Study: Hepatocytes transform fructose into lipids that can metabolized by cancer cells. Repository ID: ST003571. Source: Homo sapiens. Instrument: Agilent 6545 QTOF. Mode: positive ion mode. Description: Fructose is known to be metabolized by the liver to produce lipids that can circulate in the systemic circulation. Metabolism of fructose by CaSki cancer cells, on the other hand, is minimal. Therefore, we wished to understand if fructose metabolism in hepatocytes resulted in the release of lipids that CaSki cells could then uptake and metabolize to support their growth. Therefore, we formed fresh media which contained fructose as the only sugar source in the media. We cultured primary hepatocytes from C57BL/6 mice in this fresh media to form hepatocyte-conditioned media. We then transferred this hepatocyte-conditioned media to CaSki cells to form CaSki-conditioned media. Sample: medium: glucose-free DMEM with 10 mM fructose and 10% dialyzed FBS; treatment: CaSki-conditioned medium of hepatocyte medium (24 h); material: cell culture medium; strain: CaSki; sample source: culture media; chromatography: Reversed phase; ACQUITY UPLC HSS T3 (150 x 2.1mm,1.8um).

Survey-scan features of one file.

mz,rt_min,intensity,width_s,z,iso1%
659.5,22.18,3.7e2,5,-,-
725.7,22.18,3.0e2,5,-,-
288.9,22.21,3.4e2,10,-,-
724.7,22.22,5.2e2,5,-,-
748.5,22.22,3.2e2,10,-,-
688.6,22.24,3.7e2,4,-,-
936.6,22.24,3.2e2,3,-,-
687.6,22.28,5.8e2,9,-,-
773.6,22.28,3.7e2,2,-,-
501.4,22.28,3.2e2,7,-,-
792.6,22.30,2.9e2,3,-,-
284.3,22.34,3.8e2,7,-,-
257.2,22.43,2.8e2,5,-,-
482.4,22.44,2.6e2,4,-,-
792.6,22.47,2.9e2,9,-,-
284.3,22.48,3.9e2,9,-,-
716.4,22.48,3.6e2,21,-,-
983.3,22.49,5.5e2,4,-,-
663.5,22.49,3.2e2,3,-,-
220.9,22.49,2.8e2,4,-,-
748.5,22.50,3.6e2,11,-,-
216.9,22.51,3.7e2,14,-,-
936.6,22.54,3.3e2,5,-,-
440.4,22.56,3.4e2,9,-,-
501.4,22.62,2.6e2,4,-,-
689.6,22.63,5.5e2,7,1,54
788.5,22.69,3.3e2,3,-,-
908.6,22.69,3.0e2,4,-,-
672.4,22.70,3.3e2,4,-,-
792.6,22.72,2.7e2,2,-,-
744.5,22.73,2.3e2,3,-,-
936.6,22.75,3.5e2,6,-,-
227.0,22.76,4.2e2,14,-,-
369.4,22.80,4.3e2,3,-,-
767.7,22.81,4.8e2,7,-,-
501.4,22.82,3.0e2,6,-,-
936.6,22.91,3.4e2,5,-,-
515.4,22.91,3.0e2,3,-,-
722.5,22.92,3.0e2,5,-,-
766.6,22.93,2.8e2,3,-,-
748.5,22.96,4.9e2,28,-,-
440.4,22.97,3.7e2,12,-,-
225.2,22.98,3.7e2,7,-,-
227.0,23.03,2.9e2,5,-,-
936.6,23.06,3.7e2,6,-,-
478.4,23.09,3.1e2,3,-,-
918.7,23.12,3.9e2,13,-,-
515.4,23.12,3.6e2,11,-,-
864.5,23.14,2.8e2,3,-,-
1128.3,23.15,5.2e2,4,-,-
920.8,23.15,5.0e2,5,1,90
919.8,23.15,3.5e2,3,-,-
925.7,23.16,4.2e2,4,-,-
687.6,23.20,3.5e2,2,-,-
700.6,23.21,4.3e2,3,-,-
792.6,23.21,3.1e2,6,-,-
936.6,23.21,2.6e2,7,-,-
705.6,23.22,5.4e2,5,-,-
770.7,23.23,3.9e2,3,-,-
225.2,23.26,3.4e2,4,-,-
211.2,23.30,3.2e2,3,-,-
788.5,23.30,2.9e2,4,-,-
901.7,23.33,4.9e2,4,-,-
794.7,23.34,4.7e2,7,-,-
820.5,23.34,2.9e2,4,-,-
799.7,23.35,3.5e2,3,-,-
851.7,23.38,3.7e2,6,-,-
825.7,23.38,3.5e2,4,-,-
821.7,23.39,5.0e2,8,-,-
1202.3,23.40,5.0e2,4,1,90
515.4,23.40,4.2e2,8,-,-
820.7,23.40,4.8e2,2,-,-
936.6,23.40,3.4e2,10,-,-
788.5,23.43,3.5e2,4,-,-
942.9,23.45,3.3e2,4,-,-
899.8,23.45,3.0e2,4,-,-
896.8,23.48,4.7e2,3,1,62
808.7,23.49,5.6e2,6,-,-
903.7,23.49,2.7e2,3,-,-
792.6,23.50,3.8e2,8,-,-
901.7,23.50,3.7e2,3,-,-
478.4,23.50,3.3e2,10,-,-
980.6,23.50,2.7e2,5,-,-
634.5,23.52,2.9e2,5,-,-
515.4,23.53,5.1e2,8,-,-
672.4,23.53,3.1e2,3,-,-
908.6,23.55,3.5e2,5,-,-
834.8,23.55,3.4e2,7,-,-
1276.4,23.59,4.1e2,3,-,-
700.4,23.59,3.0e2,5,-,-
1303.4,23.59,5.7e2,4,1,128
1277.4,23.59,5.6e2,4,1,88
924.8,23.62,3.5e2,6,-,-
796.7,23.67,5.1e2,7,-,-
440.4,23.67,3.8e2,19,-,-
827.7,23.68,5.5e2,6,1,65
663.5,23.68,3.6e2,3,-,-
792.6,23.69,2.7e2,6,-,-
906.8,23.69,3.4e2,5,-,-
932.9,23.74,4.3e2,5,1,66
958.9,23.74,3.9e2,3,-,-
936.6,23.74,3.4e2,43,-,-
211.2,23.74,3.2e2,8,-,-
482.4,23.74,2.7e2,5,-,-
1351.4,23.75,4.3e2,4,1,118
1377.4,23.77,5.6e2,4,1,98
1350.4,23.77,2.9e2,2,-,-
970.9,23.78,3.7e2,3,-,-
810.7,23.78,2.9e2,7,-,-
836.6,23.79,3.6e2,7,-,-
744.5,23.79,2.7e2,4,-,-
526.4,23.80,3.1e2,3,-,-
792.6,23.81,3.4e2,8,-,-
836.7,23.82,5.5e2,3,1,67
980.6,23.82,3.0e2,4,-,-
810.8,23.83,3.3e2,2,-,-
906.8,23.84,2.8e2,4,-,-
440.4,23.86,3.9e2,10,-,-
862.8,23.87,4.3e2,6,-,-
908.6,23.87,3.4e2,4,-,-
1451.4,23.93,3.4e2,3,1,133
744.5,23.94,4.0e2,10,-,-
864.5,23.94,2.4e2,3,-,-
766.5,23.95,2.7e2,4,-,-
478.4,23.97,3.0e2,4,-,-
688.6,23.98,3.4e2,3,-,-
894.8,23.98,4.0e2,6,1,67
960.9,24.03,4.9e2,5,1,80
972.9,24.03,4.9e2,6,1,62
980.6,24.03,2.6e2,5,-,-
907.8,24.03,3.5e2,3,-,-
1526.4,24.05,4.3e2,3,1,108
672.4,24.06,4.0e2,14,-,-
239.2,24.08,2.9e2,4,-,-
792.6,24.13,3.0e2,8,-,-
864.8,24.13,3.8e2,3,-,-
473.4,24.14,2.7e2,3,-,-
1601.4,24.17,4.4e2,2,-,-
744.5,24.19,4.1e2,8,-,-
908.6,24.20,3.8e2,5,-,-
864.5,24.22,2.9e2,6,-,-
792.6,24.25,3.2e2,8,-,-
852.8,24.26,4.7e2,3,-,-
663.5,24.27,2.5e2,4,-,-
980.6,24.27,2.6e2,4,-,-
482.4,24.28,3.9e2,8,-,-
836.6,24.28,3.2e2,5,-,-
905.8,24.29,5.6e2,6,-,-
975.9,24.29,3.4e2,3,-,-
820.5,24.30,3.5e2,7,-,-
962.9,24.30,3.3e2,2,-,-
672.4,24.32,3.2e2,4,-,-
284.3,24.33,5.3e2,24,-,-
832.5,24.34,2.5e2,5,-,-
526.4,24.35,3.0e2,7,-,-
529.4,24.37,5.5e2,36,-,-
908.6,24.38,2.7e2,7,-,-
936.6,24.46,3.2e2,13,-,-
357.1,24.46,2.5e2,4,-,-
641.6,24.48,4.7e2,2,-,-
257.2,24.48,3.0e2,5,-,-
239.2,24.51,4.0e2,22,-,-
227.2,24.55,2.8e2,3,-,-
526.4,24.56,3.8e2,4,-,-
371.3,24.56,3.0e2,4,-,-
482.4,24.57,3.1e2,7,-,-
820.5,24.57,2.7e2,4,-,-
722.5,24.58,2.9e2,5,-,-
744.5,24.59,3.6e2,2,-,-
213.2,24.64,3.2e2,4,-,-
239.2,24.69,4.1e2,3,-,-
980.6,24.69,2.5e2,5,-,-
744.5,24.73,3.2e2,4,-,-
765.6,24.75,5.3e2,224,-,-
864.5,24.76,3.1e2,4,-,-
849.5,24.76,2.8e2,5,-,-
673.6,24.78,4.4e2,5,-,-
161.1,24.80,5.1e2,5,-,-
634.5,24.81,3.4e2,10,-,-
766.5,24.85,2.3e2,3,-,-
1273.2,24.85,3.0e2,2,-,-
788.5,24.88,3.0e2,6,-,-
700.4,24.88,2.8e2,11,-,-
678.5,24.89,3.2e2,2,-,-
440.4,24.90,5.7e2,163,-,-
488.4,24.90,2.9e2,2,-,-
836.6,24.92,3.2e2,5,-,-
820.5,24.96,2.9e2,6,-,-
980.6,25.00,3.2e2,8,-,-
744.5,25.01,3.4e2,17,-,-
678.5,25.08,3.6e2,4,-,-
239.2,25.10,5.1e2,2,-,-
952.6,25.10,3.0e2,4,-,-
788.5,25.10,2.8e2,6,-,-
936.6,25.13,3.9e2,27,-,-
908.6,25.13,3.1e2,19,-,-
239.2,25.15,5.4e2,7,-,-
634.5,25.16,2.7e2,3,-,-
672.4,25.17,3.7e2,33,-,-
744.5,25.20,3.7e2,3,-,-
